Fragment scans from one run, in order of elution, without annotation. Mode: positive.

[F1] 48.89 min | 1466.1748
[(706.6523, 6%) (718.7612, 4%) (719.6682, 4%) (720.6407, 93%) (721.6736, 6%) (722.7494, 3%) (732.6867, 3%) (734.6527, 16%) (744.7180, 2%) (745.7164, 5%) (746.6541, 100%) (747.6725, 10%) (748.6592, 5%) (760.6711, 20%) (903.7913, 8%) (929.6451, 7%) (1407.2534, 9%)]

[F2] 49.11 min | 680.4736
[(184.0457, 25%) (185.0374, 8%) (186.0192, 4%) (262.2365, 5%) (322.8171, 3%) (341.2433, 3%) (495.4963, 4%) (500.5619, 4%) (538.6370, 6%) (539.5350, 36%) (561.6758, 4%) (567.2413, 4%) (568.3423, 11%) (606.6884, 3%) (623.3419, 9%) (624.5058, 100%) (662.4489, 56%) (663.5266, 20%)]

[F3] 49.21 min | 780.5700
[(183.1517, 5%) (184.0717, 100%) (387.2832, 9%) (388.2892, 16%) (389.2949, 10%) (571.2599, 5%) (604.7897, 5%)]

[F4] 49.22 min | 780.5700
[(184.0405, 4%) (295.2961, 2%) (387.3073, 23%) (388.3034, 42%) (389.3054, 28%) (392.3180, 70%) (393.3008, 100%) (394.2988, 52%) (418.3093, 4%) (419.3082, 7%) (420.3167, 5%) (611.5744, 4%) (638.6159, 3%) (639.6095, 26%) (721.5516, 3%) (761.6152, 7%) (762.6334, 34%)]

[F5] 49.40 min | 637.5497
[(185.1036, 2%) (199.1148, 2%) (213.2112, 3%) (289.2672, 5%) (293.2087, 3%) (305.2653, 7%) (307.2883, 100%) (308.1185, 2%) (309.3168, 3%) (311.2132, 9%) (313.2410, 3%) (331.3624, 2%) (563.5330, 3%) (581.2957, 33%) (582.2556, 7%) (619.5753, 27%) (620.5908, 4%) (629.1428, 6%)]

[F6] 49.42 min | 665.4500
[(552.3743, 5%) (553.3687, 11%) (608.4688, 21%) (609.4198, 100%) (610.1495, 4%)]

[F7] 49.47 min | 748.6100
[(184.0188, 100%) (185.0073, 24%) (186.0132, 10%) (364.2335, 25%) (385.2621, 9%) (730.5405, 5%)]

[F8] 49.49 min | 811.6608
[(184.0125, 100%) (184.9698, 3%) (627.5714, 13%) (628.5762, 14%) (751.5638, 84%) (752.5607, 77%) (753.5981, 2%) (793.7014, 20%)]

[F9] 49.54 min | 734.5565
[(184.0130, 100%) (185.0033, 3%) (294.2622, 16%)]

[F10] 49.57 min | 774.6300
[(184.0201, 100%) (185.0158, 15%) (186.0248, 4%) (414.2706, 4%) (633.5427, 8%) (651.5915, 4%) (731.5308, 46%)]

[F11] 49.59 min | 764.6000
[(184.0136, 100%) (184.9935, 28%) (186.0185, 11%) (378.2647, 6%) (623.5330, 6%)]

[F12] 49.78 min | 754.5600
[(361.2510, 6%) (362.2708, 11%) (363.2875, 7%) (390.3097, 4%) (392.3058, 26%) (393.3030, 38%) (394.2878, 22%) (418.3118, 5%) (574.6086, 3%) (613.5817, 100%) (614.1898, 3%) (736.5994, 14%)]

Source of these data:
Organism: Homo sapiens
Acquired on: LTQ Orbitrap Velos
Preparation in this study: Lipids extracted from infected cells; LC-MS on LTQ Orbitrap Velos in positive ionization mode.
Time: 60 h post-infection
Method: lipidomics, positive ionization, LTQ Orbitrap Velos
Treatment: icSARS-CoV infection
Strain: 2B4
Dose: MOI 5
Material: cells
Study: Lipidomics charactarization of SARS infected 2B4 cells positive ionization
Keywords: proteomics
